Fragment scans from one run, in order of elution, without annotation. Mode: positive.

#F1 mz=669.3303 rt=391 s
m/z | intensidade
:-: | :-:
373.2248 | 100
391.2336 | 59
355.2152 | 40
337.1034 | 33
353.0772 | 20
374.2263 | 19
669.3328 | 14
399.0793 | 10
149.0611 | 9
338.1098 | 8
375.2270 | 6
247.0848 | 6
392.2365 | 6
261.1017 | 5
665.4358 | 5
353.1943 | 5
356.2185 | 5
666.4482 | 5
371.2100 | 5
355.0887 | 4
417.0921 | 4
389.0933 | 4
339.0998 | 4
354.0847 | 3
389.2254 | 3
285.0604 | 3
357.1884 | 2
351.0801 | 2

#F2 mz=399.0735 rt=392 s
m/z | intensidade
:-: | :-:
215.0219 | 100
149.0573 | 89
179.0006 | 28
105.0333 | 28
197.0133 | 21
160.9886 | 18
355.2125 | 15
267.0550 | 13
285.0604 | 13
161.0066 | 10
174.0695 | 10
235.1199 | 9
101.0603 | 8
196.1248 | 8
151.0719 | 8
106.0349 | 7
269.2221 | 7
173.1253 | 7
233.1287 | 7
337.2228 | 7
232.1230 | 7
128.0333 | 6
187.0751 | 6
149.0301 | 6
256.2373 | 6
337.2887 | 6
325.1917 | 6
367.1956 | 6

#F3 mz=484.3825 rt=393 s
m/z | intensidade
:-: | :-:
149.0583 | 100
105.0338 | 35
150.0652 | 32
89.0579 | 24
133.0846 | 20
461.1265 | 19
459.1259 | 16
327.3058 | 16
460.1248 | 15
326.1186 | 15
327.2099 | 13
240.9669 | 12
109.1020 | 12
105.0532 | 11
133.0611 | 10
127.0769 | 10
160.9925 | 10
257.0177 | 10
91.0549 | 10
163.1154 | 10
303.0649 | 9
329.1603 | 9
308.1607 | 9
227.9835 | 9
261.1027 | 9
389.2115 | 9
327.1029 | 9
355.1061 | 9

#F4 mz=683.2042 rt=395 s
m/z | intensidade
:-: | :-:
233.0772 | 100
353.0983 | 98
365.1365 | 26
366.1345 | 19
337.1048 | 18
354.0966 | 15
405.0819 | 14
387.0766 | 12
439.2483 | 10
681.4079 | 9
234.0771 | 8
371.1003 | 8
365.1859 | 8
338.1191 | 8
369.1928 | 7
233.2282 | 6
371.1997 | 6
248.1515 | 6
438.6906 | 6
369.0758 | 6
294.1504 | 6
223.1029 | 5
441.2056 | 5
635.2723 | 5
353.2560 | 5
315.1850 | 5
442.2866 | 5
680.4083 | 5

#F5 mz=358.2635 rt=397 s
m/z | intensidade
:-: | :-:
105.0335 | 100
149.0583 | 95
177.0214 | 86
205.0161 | 72
194.1050 | 68
151.0506 | 67
149.0312 | 67
195.0147 | 67
171.9872 | 63
158.0614 | 58
249.0742 | 54
140.1104 | 53
289.1462 | 53
215.0164 | 51
335.2373 | 50
192.9990 | 50
118.0730 | 49
136.1149 | 49
168.9907 | 49
106.0346 | 48
113.0600 | 44
187.0018 | 44
241.1321 | 44
211.1520 | 43
154.0649 | 42
331.0654 | 41
137.0587 | 40
339.2433 | 40

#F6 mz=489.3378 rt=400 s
m/z | intensidade
:-: | :-:
489.3346 | 100
261.1085 | 55
125.0977 | 7
343.1131 | 7
279.1304 | 7
389.0864 | 7
105.0301 | 6
262.1048 | 6
244.1316 | 5
171.1143 | 5
197.0142 | 5
149.0645 | 5
135.1156 | 5
418.0943 | 4
153.1059 | 4
385.0600 | 4
487.3353 | 4
486.3392 | 4
133.0865 | 4
124.1175 | 4
423.1772 | 4
429.2484 | 4
193.0833 | 4
208.1118 | 4
403.1096 | 4
285.0776 | 4
200.0661 | 4
191.0809 | 4

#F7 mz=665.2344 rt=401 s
m/z | intensidade
:-: | :-:
351.1188 | 100
337.1029 | 65
352.1215 | 21
338.1048 | 13
353.1251 | 4
353.0924 | 2

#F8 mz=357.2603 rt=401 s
m/z | intensidade
:-: | :-:
357.2611 | 100
205.0202 | 16
149.0602 | 10
351.2344 | 9
163.0304 | 8
188.0491 | 8
105.0437 | 8
231.1419 | 8
270.2713 | 7
99.0445 | 7
311.1635 | 7
217.0929 | 7
219.0551 | 7
201.0974 | 7
247.0112 | 6
147.1174 | 6
275.1475 | 6
198.0896 | 5
317.1953 | 5
131.0840 | 5
255.1766 | 5
269.1138 | 5
314.2223 | 5
273.0643 | 5
233.0572 | 5
277.1977 | 5
199.0424 | 5
133.1033 | 5

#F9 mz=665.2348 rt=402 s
m/z | intensidade
:-: | :-:
351.1192 | 100
337.1030 | 60
352.1228 | 17
338.1064 | 12
353.1264 | 3

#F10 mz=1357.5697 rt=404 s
m/z | intensidade
:-: | :-:
1357.5740 | 100
337.1040 | 45
351.1185 | 15
1353.6125 | 10
1211.6123 | 8
338.1177 | 8
313.1736 | 7
345.1716 | 7
761.3160 | 7
635.3765 | 6
421.2350 | 6
502.3497 | 6
1354.6431 | 6
356.1182 | 6
852.8682 | 5
1277.5583 | 5
580.2471 | 5
1036.4786 | 5
718.8558 | 5
1000.5474 | 5
1026.2997 | 5
1216.5177 | 5
541.3464 | 5
377.2269 | 5

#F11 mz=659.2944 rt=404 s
m/z | intensidade
:-: | :-:
345.1782 | 100
149.0596 | 19
346.1820 | 19
337.1049 | 8
163.0751 | 5
289.1171 | 4
351.1205 | 4
329.1362 | 3
417.1890 | 2
215.0417 | 2

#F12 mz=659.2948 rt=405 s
m/z | intensidade
:-: | :-:
345.1792 | 100
346.1815 | 18
337.1003 | 18
149.0599 | 8
163.0740 | 4
289.1139 | 3
335.2114 | 3
177.1084 | 3
351.1159 | 3
407.1998 | 2
121.0691 | 2
333.2009 | 2

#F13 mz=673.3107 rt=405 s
m/z | intensidade
:-: | :-:
345.1776 | 100
133.0851 | 13
351.1176 | 13
346.1769 | 8
247.1990 | 8
407.2044 | 8
175.0916 | 6
149.0583 | 6
408.2081 | 6
669.3856 | 5
347.1485 | 5
291.2271 | 4
117.0917 | 4
425.2701 | 4
169.1226 | 4
383.2368 | 4
564.6136 | 4
91.0516 | 4
187.1091 | 4
279.2053 | 4
89.0518 | 4
157.0817 | 4
191.1093 | 4
440.3025 | 3
607.3878 | 3
289.0942 | 3
407.1545 | 3
362.2394 | 3

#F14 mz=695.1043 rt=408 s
m/z | intensidade
:-: | :-:
177.1101 | 100
133.0844 | 73
291.2319 | 66
247.2018 | 51
221.1354 | 29
89.0595 | 29
175.0958 | 24
283.1798 | 21
255.1608 | 20
451.2328 | 20
209.1153 | 20
165.0890 | 18
292.2352 | 18
210.1157 | 16
407.2043 | 16
695.1044 | 15
496.2563 | 15
337.1049 | 15
265.1655 | 15
365.1349 | 15
330.7394 | 14
397.2374 | 14
327.2014 | 14
400.2572 | 13
188.1014 | 13
266.1679 | 12
166.0955 | 12
178.1189 | 12

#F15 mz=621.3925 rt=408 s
m/z | intensidade
:-: | :-:
337.1026 | 100
133.0856 | 25
177.1111 | 23
338.1071 | 22
291.2300 | 19
221.1393 | 17
451.2311 | 15
247.2052 | 14
89.0609 | 12
495.2556 | 11
407.2022 | 11
166.0914 | 9
144.0753 | 8
175.0953 | 8
165.0884 | 7
232.1280 | 7
210.1154 | 6
102.0664 | 6
283.1675 | 6
219.1204 | 5
121.0649 | 5
265.1628 | 5
131.0701 | 5
339.1080 | 4
209.1174 | 4
273.2277 | 4
267.1712 | 4
292.2375 | 3

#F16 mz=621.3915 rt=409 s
m/z | intensidade
:-: | :-:
337.1040 | 100
338.1056 | 19
133.0862 | 17
177.1117 | 16
291.2306 | 11
247.2053 | 7
451.2290 | 6
407.2023 | 5
495.2571 | 4
165.0894 | 4
210.1176 | 4
89.0605 | 4
283.1745 | 3
166.0913 | 3
188.1025 | 3
121.0640 | 3
363.1739 | 3
339.1072 | 3
232.1271 | 2
131.0699 | 2
144.0770 | 2
539.2809 | 2
221.1324 | 2
209.1174 | 2

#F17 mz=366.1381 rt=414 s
m/z | intensidade
:-: | :-:
366.1376 | 100
105.0335 | 90
215.0191 | 14
201.0040 | 12
219.0095 | 12
337.1881 | 10
196.9657 | 9
177.0821 | 9
167.1087 | 8
106.0254 | 8
147.0556 | 8
194.0720 | 7
216.0681 | 7
213.1825 | 7
293.1425 | 7
303.0963 | 7
211.1462 | 6
145.0974 | 6
361.0843 | 6
233.0833 | 6

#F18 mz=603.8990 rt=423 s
m/z | intensidade
:-: | :-:
365.1343 | 100
133.0849 | 33
177.1128 | 24
247.2025 | 23
261.1077 | 23
291.2307 | 21
366.1366 | 16
89.0596 | 11
335.2561 | 10
121.0643 | 9
175.0958 | 8
209.1174 | 7
292.2288 | 7
570.3314 | 6
165.0914 | 5
283.1763 | 5
367.1375 | 4
221.1364 | 4
248.2070 | 4
147.0794 | 4
362.1271 | 4
239.1466 | 4
495.2625 | 4
87.0432 | 4
317.2445 | 3
117.0931 | 3
570.8356 | 3
503.3078 | 3

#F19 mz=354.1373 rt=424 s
m/z | intensidade
:-: | :-:
105.0333 | 100
163.0746 | 49
199.0436 | 15
343.1003 | 11
303.0673 | 8
325.0945 | 5
164.0783 | 5
106.0370 | 4
200.0444 | 4
239.0736 | 4
281.0993 | 3
163.0228 | 3
263.0931 | 3
304.0700 | 3
181.0369 | 3
345.1002 | 2
285.0567 | 2
344.1044 | 2
145.0625 | 2
201.0422 | 2
305.0694 | 2

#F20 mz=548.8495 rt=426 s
m/z | intensidade
:-: | :-:
149.0588 | 100
163.0745 | 55
133.0848 | 31
351.1414 | 26
247.2032 | 23
177.1118 | 23
193.0854 | 23
291.2309 | 20
221.1385 | 13
121.0645 | 13
451.2248 | 11
105.0336 | 9
283.1737 | 9
292.2349 | 8
150.0615 | 7
149.0946 | 7
333.0960 | 7
188.1015 | 6
407.2050 | 6
147.0805 | 5
164.0758 | 5
165.0896 | 5
163.1105 | 5
89.0601 | 5
495.2555 | 5
221.1124 | 4
166.0912 | 4
248.2104 | 4

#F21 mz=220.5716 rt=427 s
m/z | intensidade
:-: | :-:
215.0225 | 100
105.0342 | 68
197.0121 | 46
179.0011 | 24
160.9909 | 20
202.0159 | 11
216.0308 | 9
106.0396 | 8
147.9806 | 6
161.9940 | 6
217.0233 | 4
185.0106 | 4
203.0544 | 3
199.0113 | 3
77.0396 | 3
135.0594 | 3
184.0096 | 3
78.9830 | 3
181.0290 | 3
213.0601 | 3
211.0283 | 2
214.9946 | 2
198.0654 | 2
204.0188 | 2
163.0774 | 2
107.0837 | 2
146.9738 | 2

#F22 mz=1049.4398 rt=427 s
m/z | intensidade
:-: | :-:
707.2922 | 100
725.3008 | 53
708.2955 | 40
726.3019 | 19
709.2924 | 12
727.3038 | 5
710.2915 | 4
365.1342 | 3
707.5676 | 2

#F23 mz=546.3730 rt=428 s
m/z | intensidade
:-: | :-:
163.0756 | 100
149.0592 | 71
133.0841 | 39
291.2297 | 35
351.1447 | 30
177.1125 | 24
247.2039 | 21
105.0320 | 19
165.0903 | 18
164.0794 | 17
89.0593 | 13
147.0777 | 10
188.1001 | 9
362.1264 | 9
175.0913 | 9
221.1374 | 9
121.0612 | 8
451.2205 | 8
150.0655 | 7
193.0883 | 7
397.2472 | 7
292.2321 | 6
191.1083 | 6
301.1001 | 6
199.0963 | 6
363.1742 | 6
546.3691 | 5
243.0540 | 5

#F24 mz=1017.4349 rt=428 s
m/z | intensidade
:-: | :-:
675.2861 | 100
676.2883 | 38
677.2892 | 12
693.2975 | 8
679.3506 | 7
694.3031 | 4
678.2876 | 3
695.3094 | 2

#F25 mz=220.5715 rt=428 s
m/z | intensidade
:-: | :-:
215.0211 | 100
105.0332 | 73
197.0108 | 41
179.0002 | 23
160.9902 | 17
216.0236 | 14
106.0373 | 7
77.0424 | 6
198.0137 | 5
163.0683 | 5
147.9853 | 4
203.0161 | 4
199.0426 | 4
211.0311 | 4
184.0032 | 4
201.0546 | 3
200.0421 | 3
106.0048 | 3
131.0003 | 3
199.2456 | 3
171.0364 | 3
212.9853 | 3
202.0113 | 3
183.0302 | 3
118.9769 | 3
219.0322 | 3
123.0409 | 3
176.0107 | 3

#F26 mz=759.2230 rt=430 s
m/z | intensidade
:-: | :-:
435.0875 | 100
437.0822 | 35
184.0734 | 31
399.1115 | 26
436.0877 | 25
417.0746 | 23
417.2179 | 11
756.9471 | 10
756.4518 | 10
381.0984 | 7
413.1313 | 7
163.0752 | 6
757.4420 | 6
419.0751 | 6
438.0861 | 5
463.0847 | 4
481.0917 | 4
400.1133 | 4
241.2138 | 3
418.0816 | 3
105.0334 | 3
418.2200 | 3
439.0947 | 3
313.0407 | 3
412.1280 | 2
743.5110 | 2
414.1255 | 2
421.2316 | 2

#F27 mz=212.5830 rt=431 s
m/z | intensidade
:-: | :-:
199.0443 | 100
105.0341 | 62
181.0322 | 27
201.0424 | 25
200.0468 | 23
163.0238 | 18
149.0601 | 11
182.0332 | 7
119.0401 | 6
178.9979 | 6
97.0181 | 5
150.0582 | 4
197.0082 | 4
105.0616 | 4
204.0549 | 4
106.0564 | 4
169.0052 | 4
183.0317 | 4
189.0458 | 3
184.0027 | 3
97.0740 | 3
135.0513 | 3
137.0458 | 3
183.0161 | 3
203.0545 | 3
182.9933 | 3
189.0021 | 3
106.0392 | 2

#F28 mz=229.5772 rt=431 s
m/z | intensidade
:-: | :-:
215.0217 | 100
105.0332 | 40
179.0010 | 28
197.0114 | 23
160.9909 | 11
216.0273 | 7
202.0130 | 5
161.9911 | 4
147.9889 | 4
106.0364 | 4
184.0012 | 4
112.9900 | 3
199.0583 | 3
163.0735 | 3
213.0499 | 2
181.0002 | 2
77.0359 | 2

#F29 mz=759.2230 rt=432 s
m/z | intensidade
:-: | :-:
435.0870 | 100
184.0726 | 68
399.1096 | 54
437.0832 | 31
417.0715 | 24
756.9573 | 22
756.4499 | 19
417.2138 | 18
436.0862 | 17
163.0738 | 17
757.4566 | 11
419.0756 | 11
381.0970 | 11
463.0863 | 10
241.2106 | 9
215.0181 | 7
365.1314 | 7
383.1280 | 6
400.1130 | 6
412.1370 | 6
319.0474 | 6
133.0848 | 6
421.2274 | 6
413.1169 | 5
418.2262 | 5
417.2595 | 5
313.0489 | 5
248.2103 | 4

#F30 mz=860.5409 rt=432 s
m/z | intensidade
:-: | :-:
860.5419 | 100
856.5750 | 6
365.1334 | 6
133.0867 | 5
521.2805 | 3
857.5754 | 3
521.3325 | 3
515.1681 | 3
698.4135 | 3
675.2977 | 3
184.1395 | 3
515.3128 | 3
707.2896 | 3
451.2310 | 2
725.3077 | 2
525.7725 | 2
559.2360 | 2
328.1638 | 2
553.4403 | 2
295.0445 | 2
291.2306 | 2
649.2654 | 2
245.1008 | 2
528.7565 | 2
443.2765 | 2
516.1639 | 2
463.2374 | 2
89.0633 | 2

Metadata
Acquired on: maXis
Study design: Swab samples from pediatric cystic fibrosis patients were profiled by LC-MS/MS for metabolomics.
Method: maXis LC-MS/MS
Run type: blank
Study: Pediatric CF samples
Repository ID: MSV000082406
